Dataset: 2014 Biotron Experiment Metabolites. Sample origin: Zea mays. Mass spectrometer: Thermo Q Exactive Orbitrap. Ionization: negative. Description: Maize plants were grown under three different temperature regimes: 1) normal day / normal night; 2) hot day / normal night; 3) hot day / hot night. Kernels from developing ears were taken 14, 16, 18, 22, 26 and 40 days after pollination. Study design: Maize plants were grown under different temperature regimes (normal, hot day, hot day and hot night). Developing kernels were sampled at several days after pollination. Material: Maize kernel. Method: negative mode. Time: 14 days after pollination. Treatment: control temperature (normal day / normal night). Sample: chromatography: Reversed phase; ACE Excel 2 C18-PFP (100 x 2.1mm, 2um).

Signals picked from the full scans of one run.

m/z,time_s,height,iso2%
362.874,6,5.7e4,-
114.020,6,2.1e5,-
121.004,6,1.8e5,-
124.004,6,1.4e5,-
178.949,6,8.7e4,-
126.020,6,7.2e4,-
111.009,6,7.0e4,-
161.046,6,4.8e5,-
118.030,6,6.0e4,-
113.981,6,6.0e4,-
129.976,6,5.4e4,-
124.983,6,5.1e4,-
112.004,7,1.6e5,-
238.892,7,1.5e5,-
123.009,7,1.2e5,-
112.040,7,8.5e4,-
115.015,7,7.1e4,-
207.051,7,4.1e5,-
127.015,7,3.3e5,-
83.024,7,3.2e5,-
137.036,7,8.3e4,-
122.025,7,7.5e4,-
139.015,7,6.1e4,-
84.009,7,6.0e4,-
127.999,7,4.9e4,-
72.992,7,1.5e5,-
135.020,7,6.5e4,-
98.024,8,1.5e5,-
130.015,8,7.7e4,-
98.975,8,5.4e4,-
103.003,8,4.4e4,-
85.004,8,3.2e5,-
164.927,8,3.2e5,-
166.924,9,1.1e5,-
96.009,9,9.3e4,-
110.025,9,8.6e4,-
232.914,10,1.0e5,-
115.991,10,5.7e4,-
118.014,11,1.3e5,-
154.928,12,8.7e4,-
248.909,12,6.7e4,-
186.002,12,5.4e4,-
103.015,13,1.1e5,-
75.008,13,1.0e5,-
118.998,15,7.8e4,-
232.902,15,7.6e4,-
300.902,16,6.0e4,-
116.983,17,4.3e5,-
306.926,17,1.1e5,-
146.947,17,9.7e4,-
172.940,17,7.7e4,-
424.919,17,5.1e4,-
418.902,17,4.4e4,-
220.939,17,1.3e5,-
111.008,17,4.9e4,-
170.944,18,5.3e4,-
170.942,20,2.2e5,-
128.947,20,4.2e4,-
378.917,21,1.7e5,-
111.008,21,5.0e4,-
197.940,23,1.2e5,-
188.907,23,6.2e4,-
226.927,24,9.2e4,-
304.914,25,1.1e5,-
201.968,26,5.2e4,-
256.900,26,4.3e4,-
310.931,26,3.4e5,-
171.941,26,6.7e4,-
176.960,26,4.7e4,-
173.937,26,4.4e4,-
113.989,27,1.7e5,-
174.934,27,4.8e4,-
243.947,27,4.6e4,-
316.948,27,2.8e5,-
199.936,27,8.3e4,-
372.902,27,6.1e4,-
96.960,28,1.7e5,-
316.896,29,4.9e4,-
96.960,29,1.6e5,-
248.918,29,9.9e4,-
318.829,29,4.8e4,-
452.923,30,4.4e4,-
376.901,31,4.4e4,-
260.873,31,4.2e4,-
154.946,31,6.2e4,-
112.982,31,5.7e4,-
334.911,32,1.3e5,-
384.935,32,1.0e5,-
322.913,32,4.6e4,-
308.915,32,9.6e4,-
150.963,32,4.8e4,-
254.926,32,1.1e5,-
224.963,32,1.1e5,-
186.965,32,5.2e4,-
222.920,32,4.6e4,-
146.961,33,2.1e5,-
176.936,33,2.5e5,-
218.946,33,1.7e5,-
196.941,33,1.2e5,-
196.921,33,1.1e5,-
446.906,33,5.6e4,-
128.980,33,5.4e4,-
188.913,33,1.4e5,-
198.918,33,5.8e4,-
228.960,34,8.4e4,-
152.959,34,8.2e4,-
240.928,34,1.5e5,-
84.990,34,1.4e5,-
208.947,34,7.4e4,-
328.894,34,4.6e4,-
178.958,34,7.6e4,-
170.921,34,6.0e4,-
110.970,35,4.5e5,-
96.960,35,1.6e5,-
312.942,36,1.8e5,-
246.945,36,1.8e5,-
232.944,36,1.5e5,-
262.935,36,8.1e4,-
132.981,37,7.7e4,-
268.952,37,7.8e4,-
164.836,37,7.0e4,-
128.878,37,6.8e4,-
424.910,37,6.8e4,-
300.919,37,5.0e4,-
336.941,37,4.6e4,-
168.836,37,4.6e5,-
224.950,37,4.2e5,13
162.839,37,2.3e5,-
160.842,37,2.3e5,-
136.872,37,2.2e5,22
216.937,37,2.0e5,48
170.870,37,1.9e5,-
362.939,37,1.9e5,-
174.829,37,1.3e5,-
292.937,37,1.3e5,-
172.868,37,1.3e5,-
232.932,37,1.2e5,-
126.881,37,1.2e5,-
164.944,37,9.7e4,-
312.930,37,7.2e4,-
268.940,37,7.1e4,-
222.934,37,6.3e4,-
284.923,37,6.2e4,-
278.937,37,5.7e4,-
278.908,37,4.6e4,-
354.907,37,4.6e4,-
228.963,38,4.2e5,-
210.950,38,2.9e5,14
134.875,38,2.2e5,-
178.865,38,1.8e5,-
382.935,38,9.9e4,-
120.955,38,7.2e4,-
240.960,38,7.0e4,-
182.859,38,6.9e4,-
192.939,38,6.1e4,-
128.968,38,5.5e4,-
380.938,38,5.5e4,-
176.826,38,5.1e4,-
164.935,38,5.0e4,-
408.933,38,4.7e5,26
227.966,38,3.6e5,-
200.953,38,3.4e5,17
180.862,38,2.4e5,-
338.930,38,2.3e5,27
314.947,38,1.7e5,-
312.917,38,1.5e5,-
292.946,38,9.1e4,-
458.903,38,8.4e4,-
496.916,38,6.4e4,-
336.915,38,6.4e4,-
406.918,38,5.8e4,-
346.911,38,5.6e4,-
140.868,38,4.8e4,-
158.928,38,4.6e4,-
278.925,38,1.8e5,-
138.869,38,7.8e4,-
158.925,38,6.8e4,-
184.858,38,5.2e4,-
330.917,38,4.5e4,-
610.898,38,4.5e4,-
608.898,38,4.4e4,-
428.928,39,2.8e5,29
522.914,39,1.6e5,50
324.938,39,8.9e4,-
155.979,39,5.9e4,-
380.905,39,5.2e4,-
316.931,39,5.0e4,-
400.900,39,4.9e4,-
322.941,39,3.1e5,-
314.934,39,1.6e5,-
381.928,39,4.6e4,-
526.877,39,4.5e4,-
426.932,39,3.8e5,-
312.951,39,1.2e5,-
266.923,39,1.0e5,-
494.905,39,9.1e4,-
236.932,39,8.9e4,-
159.030,39,6.7e4,-
628.893,39,4.5e4,-
384.924,40,2.8e5,-
455.927,40,2.7e5,-
456.924,40,2.4e5,12
542.911,40,2.2e5,36
427.932,40,1.9e5,-
361.941,40,1.8e5,-
358.923,40,9.8e4,-
656.891,40,9.7e4,-
452.911,40,9.1e4,-
380.926,40,8.7e4,-
427.919,40,8.5e4,-
654.893,40,8.5e4,-
657.891,40,7.8e4,-
655.894,40,7.2e4,-
382.909,40,6.4e4,-
377.912,40,6.3e4,-
658.889,40,6.1e4,-
202.968,40,5.8e4,-
392.905,40,5.1e4,-
256.935,40,4.8e4,-
363.940,40,4.7e4,-
636.894,40,4.6e4,58
570.906,40,4.6e4,-
675.887,40,4.6e4,-
111.009,40,4.4e4,-
359.925,40,4.3e4,-
501.920,40,4.8e5,-
360.940,40,4.0e5,-
473.927,40,3.9e5,-
358.944,40,2.9e5,-
390.934,40,2.8e5,-
248.957,40,2.7e5,-
540.913,40,2.4e5,-
588.903,40,2.2e5,43
586.906,40,2.0e5,-
426.918,40,1.6e5,-
541.914,40,1.5e5,-
587.905,40,1.5e5,-
385.925,40,1.4e5,-
234.935,40,1.4e5,-
376.910,40,1.3e5,-
516.896,40,1.2e5,53
418.889,40,1.2e5,-
560.907,40,1.1e5,-
289.949,40,1.0e5,-
323.941,40,9.6e4,-
498.904,40,9.2e4,-
378.906,40,9.1e4,-
558.909,40,8.3e4,-
561.907,40,8.1e4,-
568.906,40,7.7e4,-
562.904,40,7.7e4,-
614.901,40,7.4e4,-
428.915,40,6.0e4,-
352.896,40,5.8e4,-
702.883,40,5.8e4,-
559.910,40,5.5e4,-
615.901,40,5.4e4,-
770.870,40,5.3e4,-
478.917,40,4.7e4,-
279.925,40,4.5e4,-
629.894,40,4.4e4,-
315.934,40,4.4e4,-
674.888,40,4.4e4,-
504.896,40,4.3e4,-
268.928,40,4.2e4,-
402.916,40,4.7e5,28
131.984,40,4.2e5,-
102.988,40,1.1e5,-
426.882,40,8.7e4,-
428.880,40,7.9e4,-
313.917,40,5.5e4,-
616.899,40,5.1e4,-
211.937,40,5.0e4,-
175.969,40,4.7e4,-
70.998,40,4.6e4,-
430.879,40,4.4e4,-
304.908,41,2.9e5,18
304.871,41,2.0e5,-
276.876,41,1.5e5,-
302.874,41,1.4e5,-
274.879,41,1.3e5,-
672.865,41,1.2e5,-
306.869,41,8.2e4,-
148.899,41,5.1e4,-
586.879,41,5.0e4,-
287.906,41,5.0e4,-
312.903,41,4.1e5,68
144.904,41,4.0e5,-
442.905,41,3.3e5,84
146.901,41,3.2e5,-
556.885,41,3.2e5,-
538.888,41,2.8e5,-
558.884,41,2.7e5,39
190.891,41,2.3e5,-
284.908,41,2.3e5,63
557.887,41,1.9e5,-
188.894,41,1.8e5,-
316.898,41,1.8e5,-
622.850,41,1.2e5,-
354.904,41,1.2e5,-
303.911,41,1.1e5,-
102.911,41,9.3e4,-
276.913,41,9.0e4,-
173.926,41,8.1e4,-
530.860,41,6.9e4,-
373.059,41,6.1e4,-
86.993,41,5.2e4,-
129.936,41,5.1e4,-
492.895,41,4.8e4,-
154.933,41,4.9e5,-
150.983,41,4.1e5,-
198.923,41,3.6e5,-
638.823,41,3.5e5,-
156.929,41,3.2e5,-
508.868,41,2.8e5,-
640.822,41,2.5e5,-
110.943,41,2.4e5,-
240.924,41,2.4e5,-
200.919,41,1.8e5,-
510.865,41,1.2e5,-
528.862,41,1.0e5,-
202.918,41,1.0e5,-
112.940,41,1.0e5,-
328.925,41,9.9e4,-
372.897,41,9.5e4,-
330.921,41,8.5e4,-
189.931,41,6.4e4,-
576.857,41,5.5e4,-
238.908,41,4.8e4,-
692.764,42,3.8e5,66
592.830,42,2.3e5,52
722.786,42,2.1e5,-
444.877,42,1.9e5,-
414.881,42,1.8e5,-
456.859,42,1.5e5,-
324.885,42,1.2e5,-
528.839,42,1.2e5,-
378.915,42,9.2e4,-
259.078,42,8.7e4,-
232.911,42,8.5e4,-
678.788,42,7.3e4,-
696.761,42,6.9e4,-
416.880,42,6.7e4,-
264.934,42,6.1e4,-
316.872,42,5.2e4,-
478.850,42,2.0e5,26
258.917,42,1.8e5,-
414.858,42,1.7e5,-
776.726,42,1.7e5,-
562.812,42,1.4e5,-
646.772,42,1.4e5,-
330.896,42,1.3e5,-
342.879,42,1.3e5,-
238.892,42,1.2e5,-
860.686,42,9.6e4,-
426.840,42,9.6e4,-
468.823,42,8.9e4,-
730.736,42,8.8e4,-
666.743,42,7.8e4,-
384.863,42,7.6e4,-
300.902,42,7.4e4,-
408.847,42,6.5e4,-
498.820,42,5.9e4,-
358.851,42,4.4e4,-
366.845,42,4.2e4,-
216.939,42,4.6e5,-
662.745,42,3.7e5,61
164.935,42,3.6e5,-
416.817,42,3.0e5,-
746.708,42,2.1e5,82
210.940,42,2.0e5,-
830.672,42,1.4e5,72
376.945,42,1.3e5,-
334.855,42,1.3e5,-
668.704,42,1.3e5,-
418.816,42,1.2e5,-
182.919,42,1.2e5,-
294.867,42,1.1e5,-
784.680,42,9.3e4,-
308.978,42,9.1e4,-
429.021,42,8.3e4,-
914.632,42,8.2e4,-
378.828,42,8.2e4,-
648.771,42,7.4e4,-
838.624,42,7.4e4,-
362.877,42,6.3e4,-
344.890,42,6.3e4,-
399.009,42,5.9e4,-
368.999,42,5.5e4,-
582.780,42,5.4e4,-
460.906,42,5.3e4,-
348.896,42,5.2e4,-
510.800,42,4.7e4,-
218.937,42,4.4e4,-
448.831,43,3.2e5,-
172.949,43,2.7e5,-
388.797,43,2.7e5,-
264.883,43,2.6e5,-
286.864,43,2.6e5,-
98.955,43,2.6e5,-
